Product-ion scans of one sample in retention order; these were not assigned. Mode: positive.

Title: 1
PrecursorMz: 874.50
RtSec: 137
peak_mz: [150.9751,203.0517,219.0279,280.1000,359.0293,383.1149,496.8312,513.7952,536.8828,620.5562,670.9203,677.6567,682.4656,682.5247,686.4866,686.6600,688.5635,718.6469,742.8246,754.9245,764.8201,770.6503,771.7720,782.4642,784.4206,788.8609,854.7369,855.5038,856.4706,857.8052,863.5244,863.6969,864.5728,866.8475,868.7618,870.5043]
intensity: [13,100,55,21,32,80,16,18,22,15,18,20,18,18,18,23,23,24,21,13,13,25,14,14,32,27,35,17,17,20,23,14,32,20,43,23]

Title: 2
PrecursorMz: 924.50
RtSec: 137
peak_mz: [203.0526,219.0249,383.1172,548.6158,564.8409,580.5460,704.8477,720.5830,726.6575,732.6705,734.6002,734.9109,740.6938,741.5836,742.7570,744.6055,761.8275,780.4509,784.4880,796.4509,812.3992,820.8344,858.8975,864.7555,900.6533,901.6428,902.5872,905.5756,906.7867,908.3192,909.6871,914.6525,918.5551,920.5402,922.0343,922.5286]
intensity: [86,47,100,51,34,31,39,34,54,39,64,44,39,39,69,44,65,35,46,31,31,41,48,43,43,52,65,33,33,71,60,33,44,42,39,49]

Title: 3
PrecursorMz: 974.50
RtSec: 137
peak_mz: [203.0544,219.0304,280.0904,359.0294,383.1161,596.7651,604.5768,770.6378,771.6346,778.4497,796.4045,798.4558,803.6794,806.7465,816.6400,818.4207,847.0768,854.4872,861.6755,904.9122,912.6306,924.7482,952.6115,952.9470,953.6948,954.7134,956.6868,958.3422,958.6053,960.3725,960.6225,960.7620,967.6862,969.7463,970.6714,972.6151]
intensity: [100,48,27,30,85,37,33,28,37,33,26,43,31,43,29,43,24,30,22,30,25,41,29,26,31,62,31,47,73,36,32,31,42,24,26,26]

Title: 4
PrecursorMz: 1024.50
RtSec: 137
peak_mz: [203.0549,219.0300,383.1129,660.6446,680.5235,794.4385,796.3992,800.4214,824.7029,826.6994,830.5942,836.4160,841.8158,846.3331,850.5041,885.7115,900.6281,949.6367,958.5703,1000.6911,1003.7094,1003.8922,1006.6035,1006.9061,1008.7706,1010.6690,1013.6253,1014.6777,1014.8081,1015.5776,1015.8406,1016.7840,1018.2435,1018.7483,1019.7763,1022.6962]
intensity: [79,45,79,34,32,23,40,25,36,36,100,36,46,41,31,42,24,27,55,28,62,28,28,37,34,28,28,51,34,28,39,28,28,23,43,45]

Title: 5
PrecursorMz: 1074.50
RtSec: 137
peak_mz: [203.0522,219.0279,280.0920,383.1107,384.1167,822.7493,854.4500,882.5245,885.6738,886.5584,891.5505,895.6538,904.5342,906.7234,908.7354,914.3720,914.5201,964.6662,978.6205,1008.6228,1041.4558,1045.7806,1051.0026,1052.3856,1053.3387,1053.5404,1056.3475,1058.2532,1058.6171,1060.5045,1061.3749,1064.2358,1064.8467,1067.6411,1067.8182,1072.2614]
intensity: [65,42,20,100,30,30,21,32,21,29,17,17,38,26,17,17,19,17,22,18,18,23,34,23,18,23,41,37,37,27,18,18,18,18,18,32]

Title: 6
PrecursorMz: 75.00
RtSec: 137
peak_mz: [58.0649,59.0578,60.0446,61.0401,69.0456]
intensity: [9,60,100,25,6]

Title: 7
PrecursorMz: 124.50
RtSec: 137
peak_mz: [55.0539,56.0498,57.0571,58.0650,59.0717,60.0436,60.0802,61.0108,65.0386,70.0645,72.0794,77.0387,79.0541,80.9464,84.0439,84.0808,85.0788,90.0527,91.0541,104.0518,104.1045,112.0498,118.0848,119.0876]
intensity: [12,16,5,96,38,9,8,8,8,31,20,5,4,5,14,11,4,11,5,5,18,5,100,7]

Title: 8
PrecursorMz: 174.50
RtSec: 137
peak_mz: [56.0492,59.0589,60.0549,67.0538,69.0331,70.0646,80.9472,81.0333,84.0798,85.0278,91.0469,97.0298,103.0374,110.0700,116.0703,118.0851,127.0401,128.0623,130.0515,130.0874,131.0892,133.0313,135.0037,135.0459,143.1181,145.0499,149.0242,157.0986,158.0964,159.0772,162.1132,163.0385,163.0586,163.1172,169.0334,170.0968]
intensity: [15,21,14,10,13,99,11,10,78,54,12,12,15,15,27,68,18,11,14,57,10,11,41,11,57,40,19,68,18,15,100,9,31,11,11,10]

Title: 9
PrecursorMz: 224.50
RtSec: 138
peak_mz: [112.0523,127.1225,134.0319,135.0040,149.0248,159.0666,203.0544,204.0586,205.0613,205.1609,212.1431,217.1410,219.1747,220.1803]
intensity: [12,7,5,36,9,5,100,16,6,12,4,4,6,6]

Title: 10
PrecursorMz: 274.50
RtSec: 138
peak_mz: [80.9481,82.9448,86.0963,96.9220,98.9205,104.1079,104.9921,112.0516,121.0292,124.9993,134.0341,135.0033,149.0240,150.0276,150.0791,150.9790,162.0515,164.9218,165.0133,166.0608,184.0728,203.0535,205.0862,221.0197,222.0220,225.0356,258.1114,259.1111,262.1259]
intensity: [32,10,12,6,4,52,6,5,4,27,4,39,100,10,5,13,5,6,8,6,11,49,8,52,4,9,52,12,5]

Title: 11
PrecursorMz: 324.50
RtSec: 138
peak_mz: [80.9472,118.0854,135.0026,138.9053,142.9389,150.9764,162.0515,164.9206,188.1386,194.0222,203.0528,221.0187,280.0917,301.1468,302.1300]
intensity: [12,5,100,5,7,13,5,12,4,4,53,7,8,4,4]

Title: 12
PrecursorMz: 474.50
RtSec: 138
peak_mz: [80.9480,135.0034,147.0663,150.9774,164.9222,191.0418,196.8655,198.8633,203.0534,207.0354,221.0870,222.8808,247.0180,254.8244,256.8239,280.0945,280.9610,281.0524,295.1080,304.9748,306.9704,308.8803,316.9446,341.0191,342.0247,343.0170,359.0313,362.9324,369.1225,370.1241,429.0902,431.0845,445.1228,446.1318,447.1259,459.1750]
intensity: [17,100,25,33,25,13,14,11,43,23,26,10,16,11,12,27,16,18,18,20,15,11,14,77,27,20,36,10,16,12,31,13,20,15,16,11]

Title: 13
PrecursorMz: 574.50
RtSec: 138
peak_mz: [134.0222,135.0031,150.9780,164.9218,196.8665,198.8621,203.0545,207.0140,212.8379,219.0261,222.8802,236.9889,247.0199,254.8269,256.8244,268.8927,270.9738,272.8006,276.9343,280.0908,304.9712,306.9723,315.0080,320.9561,338.9196,359.0321,361.0215,364.9368,374.8846,378.9285,380.9211,388.7252,395.9080,416.9915,420.9108,564.8375]
intensity: [16,83,52,18,40,34,78,15,18,18,28,15,17,23,24,18,20,17,27,51,50,15,28,22,27,100,18,20,17,48,23,17,17,17,18,18]

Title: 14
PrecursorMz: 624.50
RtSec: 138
peak_mz: [135.0020,150.9750,203.0514,219.0289,221.0817,250.9206,256.8184,267.0013,280.0900,282.8365,304.9706,306.9700,312.8718,320.9538,355.0684,356.0733,357.0657,359.0295,364.9410,374.9991,404.9451,415.0417,418.9765,422.8996,427.0046,436.8489,452.8161,496.8301,529.0016,602.9180,610.1774,610.8444,611.1829,611.9908,612.1845,613.1726]
intensity: [51,14,44,23,28,14,17,21,23,18,41,16,13,23,83,28,17,36,15,21,15,13,18,15,13,13,13,17,13,18,100,13,68,13,67,18]

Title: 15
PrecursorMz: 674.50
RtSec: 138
peak_mz: [135.0039,150.9782,203.0551,219.0279,280.0956,304.9763,306.9742,312.7807,316.7827,320.9476,322.9595,341.0223,354.9012,359.0347,362.9376,375.0053,378.9062,383.1197,429.0942,430.0915,438.8582,460.7383,480.8417,490.6579,496.8243,531.9283,534.9041,564.8400,578.8248,638.8704,651.8428,658.7236,660.8945,666.7704,671.7230,672.9250]
intensity: [43,39,88,39,22,48,32,24,20,28,23,40,27,100,31,35,20,44,43,23,20,20,33,28,27,22,20,51,21,28,22,20,26,22,20,25]

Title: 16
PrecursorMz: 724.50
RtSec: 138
peak_mz: [135.0031,150.9763,203.0538,219.0264,280.0949,281.1071,304.9748,306.9739,322.9500,359.0281,362.9395,370.7475,378.9144,383.1176,416.9895,432.9637,446.9141,466.9123,472.8092,518.6723,532.9053,534.9171,548.8864,556.7678,558.7093,558.9238,604.9235,667.7307,702.8187,702.8879,708.7734,711.8329,712.9227,714.6823,720.8199,721.8556]
intensity: [16,14,100,24,22,13,20,29,13,60,13,15,12,37,14,16,14,16,12,13,34,24,17,15,18,14,25,13,13,13,15,15,14,14,17,20]

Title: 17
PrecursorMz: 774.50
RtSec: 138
peak_mz: [203.0555,219.0272,256.8194,280.0946,281.0554,304.9787,359.0302,362.9361,383.1185,384.1187,418.9826,432.6874,482.8470,538.7925,542.7650,548.6142,550.6160,564.5932,606.5701,612.7757,644.9031,654.7196,664.5310,752.6558,752.9755,756.5679,758.2278,758.6968,758.9400,759.2179,760.2304,760.7187,761.8470,762.8145,769.8060,770.6469]
intensity: [100,42,14,17,17,24,41,20,58,14,14,16,16,14,13,14,13,14,19,19,18,15,14,22,14,15,36,17,18,16,29,19,14,18,30,20]

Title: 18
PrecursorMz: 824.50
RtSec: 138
peak_mz: [203.0532,219.0286,280.0912,304.9774,359.0322,383.1223,450.6673,597.7521,620.6234,624.5312,628.6777,632.5930,662.6913,664.5289,668.7467,702.8743,712.7744,718.6244,722.5186,725.8793,742.7951,758.6144,778.6450,786.4472,804.6221,804.7943,810.3990,811.8487,813.6960,814.3945,814.9097,815.0790,817.8976,818.8181,820.8002,822.6844]
intensity: [100,40,21,20,46,57,26,18,19,21,16,19,19,17,25,15,18,20,21,18,29,16,21,19,16,19,17,17,15,40,30,21,18,19,18,21]

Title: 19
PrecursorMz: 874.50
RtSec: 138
peak_mz: [203.0534,219.0289,280.0978,359.0322,383.1218,505.9508,655.8403,658.8998,670.6642,674.7115,680.8219,682.5005,686.5120,692.5045,696.6609,708.6745,716.6619,743.7217,782.7645,812.8026,814.4050,850.7635,852.9440,854.6234,855.8871,856.4783,856.8117,859.7261,859.7751,861.6396,864.8427,866.5380,866.8665,868.5314,870.9168,872.7598]
intensity: [100,58,26,59,77,22,21,22,21,23,20,40,26,20,25,29,35,21,27,19,19,22,41,29,24,21,43,50,32,29,32,22,26,27,40,32]

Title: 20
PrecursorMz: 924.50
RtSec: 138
peak_mz: [203.0536,219.0261,221.0236,359.0327,383.1179,384.1181,548.6286,562.7255,586.6862,614.7224,688.6450,722.4910,732.6255,736.5526,738.6313,745.8144,764.8005,766.7897,798.4250,812.3961,813.1731,832.4304,902.7512,904.6138,906.2594,906.4210,906.5721,907.9304,910.5585,911.6069,912.6345,916.5939,918.6171,921.7183,922.0057,922.4393]
intensity: [100,64,31,56,78,28,28,28,32,44,29,36,28,28,36,32,33,37,29,42,34,34,33,31,40,33,35,27,33,40,40,40,38,61,43,36]

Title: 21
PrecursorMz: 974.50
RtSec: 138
peak_mz: [203.0523,219.0285,359.0378,383.1177,384.1217,608.5573,722.8804,774.6210,785.7421,788.7340,798.4188,802.5884,808.6810,814.4047,816.3840,820.7868,836.4527,854.7142,856.7095,902.5900,908.5822,912.6434,918.5381,952.6714,952.8187,953.6534,955.6761,958.3517,959.6599,960.8257,961.5712,962.5620,963.5085,966.5469,966.7780,972.7675]
intensity: [100,51,22,94,25,21,23,40,34,45,27,23,23,31,23,39,26,23,37,27,48,28,49,30,28,32,25,60,21,28,25,46,25,32,21,29]

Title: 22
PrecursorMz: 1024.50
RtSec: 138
peak_mz: [203.0518,219.0283,359.0485,383.1163,384.1230,648.7042,778.8539,798.4226,825.6818,826.6426,863.6720,890.5351,892.5591,909.5103,910.5583,912.5197,936.8334,948.7056,976.5237,985.6621,1001.7009,1004.3218,1004.6581,1004.7381,1006.6978,1006.9282,1007.5109,1008.2461,1010.6735,1010.7768,1014.2728,1015.8276,1016.5360,1016.7345,1019.5688,1020.7551]
intensity: [80,74,25,100,67,19,42,32,24,22,22,34,34,23,40,23,23,23,35,18,30,24,36,18,24,24,24,45,33,30,30,18,18,18,24,18]

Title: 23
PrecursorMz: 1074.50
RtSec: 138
peak_mz: [203.0517,219.0222,280.0910,383.1151,384.1112,688.6545,714.7573,787.8855,798.4090,812.4202,820.3773,881.6940,900.3851,920.6430,952.3542,971.3094,1000.4141,1044.4978,1052.6835,1053.4625,1053.6871,1054.5216,1054.7968,1057.8031,1060.4662,1062.6685,1063.0502,1063.2621,1063.4207,1063.8607,1064.9250,1065.9346,1067.8995,1068.6104,1069.8157,1071.7427]
intensity: [58,56,22,100,17,18,19,20,20,25,20,21,21,21,22,27,22,17,17,45,23,23,23,17,17,17,23,23,17,23,17,23,40,23,17,29]

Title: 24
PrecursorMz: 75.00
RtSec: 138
peak_mz: [53.0007,53.0376,55.0537,57.0564,58.0645,59.0552,60.0437,61.0393,69.0415,70.0626,72.0791]
intensity: [9,5,11,4,5,97,100,36,10,9,5]

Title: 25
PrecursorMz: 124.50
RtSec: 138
peak_mz: [55.0534,56.0487,58.0645,59.0716,60.0430,61.0090,61.0357,65.0371,70.0641,71.0630,72.0796,79.0527,83.0590,84.0432,84.0789,90.0547,104.1055,109.0099,112.0479,116.0697,118.0849,119.0877]
intensity: [8,9,71,27,7,6,6,5,28,5,19,5,5,13,8,10,13,4,4,7,100,9]

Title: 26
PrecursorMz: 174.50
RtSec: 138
peak_mz: [56.0504,59.0612,60.0572,60.0816,69.0349,70.0660,80.9479,84.0813,85.0292,97.0281,102.0928,103.0395,107.0865,110.0710,111.0822,116.0716,118.0874,127.0402,130.0883,133.0340,135.0044,143.1189,144.1231,145.0504,149.0231,153.0858,156.0791,157.0986,158.0959,159.0782,162.1138,163.0620,163.1180,169.0377,170.0986,171.0778]
intensity: [11,17,12,10,14,80,10,65,55,13,10,21,10,13,9,26,60,29,78,13,41,57,13,45,27,10,10,63,26,15,100,48,9,18,12,12]

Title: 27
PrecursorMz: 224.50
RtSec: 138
peak_mz: [112.0525,127.1252,134.0322,135.0043,149.0242,203.0545,204.0579,205.0623,205.1612,219.1758,220.1839]
intensity: [12,6,7,33,10,100,16,6,16,6,7]

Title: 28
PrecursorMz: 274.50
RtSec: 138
peak_mz: [80.9485,82.9449,86.0961,96.9228,98.9837,104.1069,104.9928,112.0494,124.9993,134.0337,135.0036,149.0241,150.0270,150.0770,150.9781,162.0511,164.9221,165.0159,166.0629,184.0749,203.0543,204.0580,205.0872,221.0201,225.0354,235.2061,258.1120,259.1198,261.0995,262.1326,266.0603]
intensity: [29,8,13,8,4,52,8,4,25,5,38,100,11,7,15,6,9,9,5,11,57,5,8,55,8,4,57,10,5,9,5]

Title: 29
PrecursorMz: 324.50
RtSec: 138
peak_mz: [80.9471,82.9441,135.0015,142.9389,150.9746,162.0481,164.9199,191.0409,203.0512,204.0542,219.0251,221.0202,280.0912,301.1420]
intensity: [10,5,100,10,14,5,14,5,57,4,5,6,10,6]

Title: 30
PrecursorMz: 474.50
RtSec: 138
peak_mz: [135.0029,147.0669,150.9765,164.9193,196.8658,203.0529,207.0317,221.0166,221.0847,270.9830,280.0920,281.0540,295.1108,304.9787,306.9731,312.7872,314.7842,318.9717,320.9641,324.9832,341.0182,342.0224,343.0164,359.0316,362.9408,369.1246,370.1240,375.0141,429.0923,430.0956,431.0843,445.1216,446.1234,447.1199,459.1815,462.1501]
intensity: [100,25,15,22,13,74,25,13,37,13,24,18,17,22,19,16,13,27,24,13,87,27,20,67,16,22,15,18,59,27,18,85,30,24,13,20]

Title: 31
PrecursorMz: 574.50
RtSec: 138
peak_mz: [80.9467,135.0012,150.9759,164.9189,180.8896,194.0262,196.8658,198.8602,203.0546,221.0165,222.8762,224.8753,238.8510,247.0152,254.8238,256.8208,270.9671,276.9399,278.9297,280.0921,280.8363,280.9607,296.9255,304.9780,306.9708,315.0037,320.9485,338.9193,341.9416,354.8977,359.0293,361.0123,372.7353,376.9765,378.9234,404.9390]
intensity: [11,100,35,18,12,14,35,15,25,12,17,12,12,13,14,12,13,13,15,35,11,11,11,16,12,13,14,21,11,11,51,14,17,11,30,14]

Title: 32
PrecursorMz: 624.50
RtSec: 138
peak_mz: [135.0018,150.9751,203.0536,219.0258,221.0854,254.8230,256.8202,266.9998,280.0892,280.8443,281.0468,304.9779,308.8783,310.8737,315.0078,320.9452,355.0698,356.0694,359.0295,375.0061,383.1181,420.8876,422.8939,436.8735,438.8579,460.9005,500.9121,532.9100,534.9024,602.9420,610.1882,611.1849,612.1862,613.1719,614.1788,616.1249]
intensity: [15,9,30,16,7,11,16,8,14,7,11,14,8,8,11,9,37,16,29,8,20,9,10,12,11,10,10,7,8,7,100,67,40,17,12,8]

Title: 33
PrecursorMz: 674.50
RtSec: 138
peak_mz: [135.0040,150.9776,203.0544,219.0282,221.0238,221.0866,258.8218,272.7982,280.0923,304.9781,306.9771,308.8777,314.7924,315.0121,320.9534,322.9449,336.9044,341.0245,342.0314,359.0312,362.9391,364.9388,383.1180,388.9331,422.8954,429.0876,430.0946,474.8867,474.9646,476.9362,482.8628,484.7572,488.6628,494.8380,496.8409,658.6959]
intensity: [54,25,100,38,18,19,20,15,25,36,33,18,18,20,22,16,20,21,17,83,28,17,31,16,22,49,24,16,33,23,16,21,29,18,23,15]

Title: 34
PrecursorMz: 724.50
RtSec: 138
peak_mz: [135.0038,150.9776,203.0540,219.0282,280.0953,304.9742,306.9760,310.8771,359.0328,362.9342,366.9196,372.7378,375.0008,380.8983,383.1058,416.9898,418.9748,422.9850,432.9676,500.9785,520.8094,532.6375,544.9379,558.9145,573.8539,594.7668,623.8282,629.8636,630.6421,689.2061,705.6241,705.8867,707.8955,714.6839,720.9106,722.8993]
intensity: [31,22,100,36,26,56,16,14,99,27,26,17,40,16,16,24,17,14,15,16,37,15,19,16,21,31,22,23,26,18,22,23,19,28,24,22]

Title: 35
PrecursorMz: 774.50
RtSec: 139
peak_mz: [203.0533,219.0277,304.9747,306.9783,359.0330,383.1195,384.1117,430.6940,432.7063,494.8306,534.9067,576.6010,578.7892,586.9728,589.9521,600.7797,602.6746,604.5800,606.5692,610.7481,614.9223,621.9391,650.8220,664.7938,752.8192,757.9480,758.2406,759.2285,760.2382,761.5496,762.8336,764.8317,769.7236,770.7520,771.7983,772.9149]
intensity: [100,37,23,15,28,54,10,13,18,11,15,13,22,10,10,10,19,12,15,12,14,11,11,12,12,12,24,15,17,10,18,14,12,13,14,10]

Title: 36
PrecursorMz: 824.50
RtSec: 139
peak_mz: [203.0540,204.0540,219.0253,280.0957,296.0646,359.0320,383.1169,484.7483,490.6634,514.7041,522.6168,550.6194,562.9656,621.8546,624.5480,628.7597,629.9073,633.0220,642.8127,650.8220,666.7194,668.6972,671.7023,689.2271,698.4922,700.9636,713.7276,724.9222,766.6165,808.1338,808.9047,810.8632,811.7245,814.3821,820.6511,820.8497]
intensity: [100,14,29,19,13,36,66,19,20,22,23,13,15,13,18,20,21,14,16,20,14,13,13,15,24,13,23,29,17,18,24,25,18,20,14,16]

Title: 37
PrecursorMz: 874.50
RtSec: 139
peak_mz: [112.8967,203.0514,219.0314,280.0913,296.0712,315.0092,359.0276,383.1148,502.7660,534.9133,540.7921,558.9081,566.5767,598.7439,646.7259,678.7733,680.7574,686.6887,696.7209,705.6992,706.8363,709.9523,712.6630,722.7769,772.6263,816.5864,828.6745,842.6670,853.5408,853.7333,856.6232,857.7070,862.5712,866.6198,868.9493,872.8433]
intensity: [15,100,47,31,14,15,33,59,14,17,22,13,15,41,19,15,19,18,15,22,20,22,15,32,19,13,19,16,13,35,31,24,14,14,16,16]

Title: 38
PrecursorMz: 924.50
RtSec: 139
peak_mz: [203.0540,219.0293,280.0896,359.0288,362.9253,383.1168,538.8218,570.5906,680.5004,722.6279,724.4749,728.6574,728.7460,732.7582,746.6649,750.6110,754.7022,796.4129,798.4192,820.5580,872.7919,873.5848,894.5032,901.8505,904.9563,908.5545,908.6474,908.7716,910.5228,914.4731,914.7303,915.7250,920.4946,922.0068,922.4335,922.5751]
intensity: [99,58,29,34,24,100,29,27,36,59,43,30,28,25,24,25,25,26,47,26,24,24,26,24,31,26,28,33,24,26,26,25,31,45,26,28]

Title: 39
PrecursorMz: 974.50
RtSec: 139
peak_mz: [203.0553,219.0284,359.0281,383.1184,399.0891,682.8307,697.7497,770.7355,776.7614,784.7440,788.6106,789.6906,809.5761,814.4041,850.4739,868.4435,868.7788,943.5697,950.7198,951.9527,953.8931,954.5834,956.6721,957.5684,958.3528,958.6052,958.9623,959.7146,961.5967,962.6239,962.8715,964.6924,966.6921,968.7041,970.2783,970.6071]
intensity: [71,52,31,95,31,40,36,24,36,52,67,36,29,29,35,40,65,47,32,37,24,42,26,37,100,32,47,37,47,42,32,66,26,53,26,29]

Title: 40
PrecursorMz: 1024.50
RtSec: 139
peak_mz: [203.0541,219.0300,383.1183,384.1068,608.8231,770.8099,779.8304,780.4453,780.6233,784.4553,812.3720,824.6854,852.4643,854.3992,856.3445,860.5885,868.5082,895.5304,901.5706,901.8373,922.4970,931.7643,942.1474,1000.7877,1004.7946,1007.4047,1007.7333,1009.7697,1010.7177,1012.5829,1014.3431,1014.8560,1015.4634,1018.7724,1019.8361,1021.9404]
intensity: [100,47,78,42,30,53,54,41,60,67,41,48,35,35,42,32,35,43,29,44,29,29,29,46,46,35,38,30,46,96,31,31,46,73,81,31]

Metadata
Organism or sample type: Homo sapiens
Instrument: TripleTOF 5600+
Clinical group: NASH without carcinoma
Method: SWATH positive mode
Material: serum
Study: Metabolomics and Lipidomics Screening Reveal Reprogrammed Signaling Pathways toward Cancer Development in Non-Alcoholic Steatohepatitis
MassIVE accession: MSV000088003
